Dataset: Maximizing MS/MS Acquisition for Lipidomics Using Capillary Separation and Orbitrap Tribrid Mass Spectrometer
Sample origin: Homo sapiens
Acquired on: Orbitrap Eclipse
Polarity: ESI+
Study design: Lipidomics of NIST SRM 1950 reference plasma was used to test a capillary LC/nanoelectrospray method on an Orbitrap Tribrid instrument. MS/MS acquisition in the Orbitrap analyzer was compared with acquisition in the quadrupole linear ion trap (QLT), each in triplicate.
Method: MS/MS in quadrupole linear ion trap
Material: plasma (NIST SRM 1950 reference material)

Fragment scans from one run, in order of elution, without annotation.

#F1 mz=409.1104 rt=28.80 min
229.061 100
271.012 81
80.983 31
101.075 20
56.996 20
109.066 16
102.141 14
70.992 14
355.133 13
69.023 12
172.935 11
275.225 11
311.311 10
297.362 10
391.377 9
354.686 9
167.141 8
352.698 8
85.002 8
382.742 8
149.132 8
121.098 8
175.129 8
334.931 8
295.310 8
238.870 8
181.102 7
367.417 7
169.106 7
93.078 7
335.391 7
105.127 6
319.258 6
202.127 6
377.205 5
325.788 5

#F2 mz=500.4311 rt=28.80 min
74.046 100
444.419 14
203.183 11
102.087 11
58.973 10
71.021 8
411.084 6
119.073 5
429.283 5
441.325 5
315.178 4
123.138 4
184.937 4
406.098 4
443.263 4
403.269 3
88.997 3
117.042 3
162.948 3
465.359 3
111.022 3
438.432 3
426.027 3
483.274 2
486.834 2
227.077 2
115.036 2
202.010 2
440.031 2
401.456 2
291.245 2
199.250 2
359.335 2
402.794 2
346.346 2
476.921 2

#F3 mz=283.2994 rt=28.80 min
142.054 100
88.033 36
54.923 11
57.062 3

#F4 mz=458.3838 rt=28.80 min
225.073 100
239.108 80
299.020 71
167.030 53
148.982 50
221.056 49
227.003 25
295.068 24
73.088 24
369.136 19
381.375 18
281.025 16
91.111 15
403.244 14
127.113 8
128.119 7
313.073 6
284.792 6
309.386 5
441.802 5
285.275 5
423.219 4
109.081 4
312.175 4
355.078 4
97.091 4
229.206 3
182.061 3
203.106 3
223.206 3
102.047 3
347.182 3
137.010 3
185.065 3
95.078 3
300.260 3

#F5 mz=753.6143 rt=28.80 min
627.611 100
184.094 97
146.870 59
751.620 46
605.604 39
568.606 27
361.341 12
692.431 11
362.222 11
388.368 10
626.576 8
88.023 8
132.972 6
387.242 6
391.251 5
80.976 5
390.204 4
265.277 4
95.088 4
628.182 4
66.948 4
109.147 4
467.253 4
122.979 4
79.018 4
204.082 3
116.980 3
131.081 3
293.223 3
105.132 3
131.931 3
627.200 3
135.114 3
693.003 3
111.063 3
610.528 2

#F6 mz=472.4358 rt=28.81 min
102.080 100
231.056 72
109.120 63
356.880 50
213.260 47
128.910 35
107.043 34
375.737 32
416.396 27
184.126 27
174.942 26
285.181 25
180.888 23
112.900 23
369.236 21
430.512 20
258.114 20
355.304 20
322.235 19
58.998 19
385.307 19
293.268 19
315.261 18
419.273 18
178.115 17
412.695 17
337.180 17
454.022 17
286.304 16
351.207 15
221.026 15
416.050 15
322.925 14
252.161 14
386.286 14
172.881 14

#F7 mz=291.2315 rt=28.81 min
56.954 100
120.928 66
85.073 48
123.046 39
104.966 38
109.113 38
58.998 35
133.125 34
273.240 32
80.918 32
135.125 31
197.117 31
119.046 26
189.111 26
71.032 25
95.051 24
151.198 23
159.110 21
69.074 21
145.052 20
177.097 19
93.091 18
255.174 18
97.047 18
217.115 17
147.158 16
83.023 16
272.898 16
161.056 16
175.028 15
193.007 15
89.047 15
245.195 14
164.915 14
203.121 14
213.131 13

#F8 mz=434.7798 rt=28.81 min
98.984 100
202.085 41
210.979 21
284.089 16
123.131 14
102.054 12
284.836 11
184.056 10
323.045 8
213.071 7
285.146 6
345.175 5
143.053 5
75.057 5
233.988 5
384.823 5
100.862 5
145.003 4
334.976 4
295.977 4
165.939 4
298.756 4
228.075 3
354.276 3
242.069 3
302.315 3
58.004 3
363.334 2
77.007 2
201.768 2
218.159 2

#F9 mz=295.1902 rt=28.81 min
225.047 100
91.054 25
73.006 20
227.071 15
57.078 11
221.097 4
95.005 2
228.964 2

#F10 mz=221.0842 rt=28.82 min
149.012 100
91.096 17
72.976 17
93.093 9
177.037 7
75.003 6
135.128 5
208.952 5
121.075 5
56.936 4
181.040 3
54.923 3
205.048 3
139.084 3
68.991 3
89.080 2
123.014 2
108.970 2
163.167 2
82.979 2

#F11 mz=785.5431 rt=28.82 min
183.968 100
104.850 9
767.725 4
584.692 3
262.238 3
105.991 3
127.079 2

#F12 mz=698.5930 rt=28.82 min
453.390 100
425.345 89
239.065 49
523.421 47
221.076 42
224.979 38
295.119 32
299.026 31
95.111 26
523.739 23
369.035 17
148.945 13
313.074 10
439.413 10
158.931 10
80.968 7
141.141 6
167.130 6
227.007 6
281.195 6
109.135 6
66.964 6
85.025 5
211.223 5
264.204 4
453.914 3
283.032 3
136.998 3
355.228 3
551.703 3
91.060 3
515.578 3
369.380 2
537.656 2
146.975 2
411.482 2
